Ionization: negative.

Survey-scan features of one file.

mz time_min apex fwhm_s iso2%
431.189 3.88 8.9e1 3 -
231.060 3.89 1.1e3 2 -
232.074 3.89 2.2e2 3 -
233.070 3.89 1.2e2 3 -
756.172 3.90 9.6e1 3 -
755.203 3.90 9.3e1 4 -
478.056 3.92 1.6e3 4 -
479.058 3.92 1.2e3 4 -
873.158 3.92 1.8e2 4 62
955.131 3.92 1.1e2 3 -
511.063 3.92 8.5e1 3 -
525.052 3.92 8.1e1 4 -
481.058 3.93 4.1e2 5 15
509.053 3.93 2.8e2 4 -
575.978 3.93 2.1e2 3 -
480.067 3.93 1.9e2 3 -
493.055 3.94 2.0e2 3 -
389.123 3.96 1.6e2 3 -
551.175 3.96 1.3e2 3 -
224.067 3.97 7.6e1 4 -
325.093 3.97 7.2e1 3 -
386.115 3.98 6.1e2 3 -
223.058 3.98 5.7e2 4 -
205.048 3.98 5.5e2 2 -
484.028 3.98 2.7e2 2 12
247.061 3.98 2.1e2 4 -
825.150 3.98 2.1e2 3 -
609.139 3.98 1.9e2 4 -
164.047 3.98 9.9e1 3 -
808.110 3.98 9.2e1 3 -
853.175 3.98 8.5e1 3 -
854.133 3.98 7.3e1 3 -
439.033 3.98 6.7e1 4 -
474.001 3.98 5.1e1 4 -
755.196 3.99 3.3e3 3 11
190.027 3.99 1.2e2 3 -
265.070 3.99 1.0e2 4 -
209.048 3.99 6.4e1 2 -
455.077 3.99 5.3e1 4 -
530.036 3.99 4.8e1 3 -
191.032 3.99 4.7e1 3 -
681.236 4.00 1.9e2 3 -
519.185 4.00 1.8e2 3 -
855.130 4.01 5.9e1 5 -
431.191 4.03 5.2e2 3 14
385.185 4.03 3.4e2 2 -
153.091 4.03 5.3e1 3 -
193.050 4.03 9.6e1 2 -
352.104 4.03 8.6e1 4 -
551.176 4.03 7.7e1 4 -
369.083 4.04 4.0e2 4 -
339.114 4.05 1.1e2 2 -
355.106 4.05 1.1e2 3 -
137.010 4.11 5.6e1 21 -
533.163 4.13 5.3e1 3 -
1341.323 4.16 6.4e1 4 -
648.662 4.16 5.9e1 4 -
369.082 4.17 2.0e2 4 -
1341.336 4.17 7.3e1 4 -
460.134 4.17 6.0e1 5 -
513.205 4.20 8.4e1 3 -
769.205 4.21 6.5e1 3 -
593.146 4.26 1.6e3 3 -
692.072 4.26 7.0e1 4 -
322.092 4.27 3.1e2 3 6
467.013 4.27 5.3e1 4 -
235.116 4.28 8.6e1 3 -
402.088 4.29 7.8e2 4 18
420.031 4.29 1.1e2 5 -
697.148 4.29 4.9e1 5 -
420.037 4.30 1.2e2 3 -
623.160 4.34 8.7e1 3 -
753.223 4.37 2.2e2 3 -
739.206 4.37 6.1e1 4 -
402.089 4.41 4.1e2 4 -
521.201 4.45 5.0e1 4 -
617.255 4.47 5.2e1 3 -
797.323 4.47 1.9e2 3 7
813.320 4.47 1.6e2 3 -
575.983 4.51 1.9e2 3 -
482.066 4.51 1.3e2 4 -
547.988 4.51 7.1e1 3 -
446.040 4.52 1.3e3 3 -
478.060 4.52 1.3e3 4 -
447.049 4.52 9.8e2 4 -
479.060 4.52 9.4e2 4 -
480.063 4.52 8.2e2 3 -
955.132 4.52 1.0e2 3 -
1008.044 4.52 9.7e1 3 -
543.053 4.52 6.2e1 5 -
557.018 4.52 5.8e1 3 -
979.096 4.52 5.7e1 5 -
448.067 4.52 1.6e3 4 -
450.072 4.52 3.1e2 3 -
509.052 4.52 1.6e2 4 -
525.046 4.52 4.9e1 4 -
464.071 4.53 4.4e2 4 -
466.072 4.53 7.9e1 4 -
576.989 4.53 5.0e1 5 -
431.193 4.56 3.8e2 4 -
530.108 4.56 1.5e2 3 -
485.108 4.57 5.1e1 4 -
753.222 4.57 6.7e1 5 -
577.147 4.61 3.3e3 4 -
676.072 4.61 2.2e2 4 23
116.928 4.61 4.8e1 14 -
385.114 4.64 1.5e2 4 -
633.270 4.64 4.7e1 4 -
565.183 4.66 1.1e2 4 -
611.196 4.66 8.8e1 4 -
565.194 4.67 9.3e1 5 -
607.164 4.68 6.0e1 3 -
329.143 4.68 9.7e1 4 -
521.200 4.69 1.3e2 3 -
359.151 4.70 5.2e1 4 -
781.293 4.71 9.2e1 3 -
454.019 4.74 5.4e1 5 -
533.158 4.79 6.5e1 3 -
594.091 4.79 8.6e2 4 17
593.085 4.79 7.2e1 4 -
463.147 4.79 5.5e1 3 -
341.121 4.80 2.8e2 3 -
562.064 4.80 4.8e1 3 -
389.124 4.81 1.1e2 4 -
753.235 4.81 4.9e1 5 -
395.003 4.89 6.7e1 9 -
505.134 4.89 5.9e1 3 -
510.190 4.89 5.6e1 4 -
741.057 4.89 5.2e1 4 -
732.057 4.90 2.1e3 4 18
339.071 4.90 9.4e2 3 -
703.109 4.90 4.7e2 5 13
208.035 4.90 3.8e2 4 -
735.068 4.90 2.9e2 4 35
340.075 4.90 1.7e2 3 -
309.100 4.90 9.4e1 3 -
239.058 4.90 7.8e1 4 -
163.040 4.90 7.0e1 6 -
729.075 4.90 5.3e1 6 -
223.041 4.90 2.2e3 3 -
677.130 4.90 2.2e3 5 22
164.042 4.90 8.3e2 4 -
224.064 4.90 7.1e2 5 -
438.995 4.90 4.2e2 5 12
427.098 4.90 4.0e2 8 -
179.069 4.90 3.5e2 5 -
731.057 4.90 3.2e2 8 -
115.003 4.90 2.8e2 4 -
701.128 4.90 2.4e2 4 -
223.416 4.90 1.9e2 3 -
165.052 4.90 1.3e2 4 -
702.121 4.90 1.3e2 3 -
1073.147 4.90 1.2e2 4 69
728.062 4.90 1.1e2 3 -
717.098 4.90 1.0e2 5 -
711.143 4.90 7.8e1 5 -
649.173 4.90 7.7e1 6 -
178.064 4.90 6.6e1 4 -
166.062 4.90 6.4e1 4 -
209.044 4.90 5.9e1 3 -
223.511 4.90 5.6e1 2 -
800.096 4.90 4.9e1 4 -
207.028 4.90 4.9e1 5 -
768.039 4.90 4.8e1 8 -
730.050 4.91 3.7e2 9 -
517.131 4.91 1.7e2 4 -
222.053 4.91 1.6e2 5 -
149.023 4.91 1.6e2 5 -
401.122 4.91 1.3e2 7 -
561.122 4.91 1.1e2 5 -
1070.131 4.91 9.1e1 3 -
445.112 4.91 8.0e1 3 -
338.063 4.91 6.1e1 5 -
463.940 4.91 5.7e1 7 -
748.055 4.91 5.4e1 3 -
421.991 4.92 7.6e1 4 -
810.134 4.92 6.7e1 4 -
665.128 4.92 6.7e1 5 -
485.005 4.92 5.0e1 3 -
483.993 4.93 2.6e2 6 -
455.042 4.94 5.0e1 4 -
492.057 4.96 2.0e3 4 16
704.105 4.97 6.8e1 4 -
133.013 4.98 6.1e2 9 -
143.950 4.98 4.7e1 4 -
737.076 4.98 4.7e1 4 -
701.108 4.99 1.2e2 5 -
165.049 4.99 6.3e1 5 -
420.986 4.99 6.0e1 4 -
463.934 4.99 5.9e1 7 -
533.169 4.99 5.3e1 4 -
526.004 4.99 5.2e1 3 -
494.076 5.02 6.6e2 4 15
492.065 5.06 9.3e1 4 -
357.134 5.07 1.3e2 6 -
416.104 5.12 4.9e2 4 -
417.115 5.12 1.2e2 4 -
418.104 5.12 8.1e1 4 -
469.208 5.13 1.4e2 4 -
416.103 5.27 8.1e1 5 -
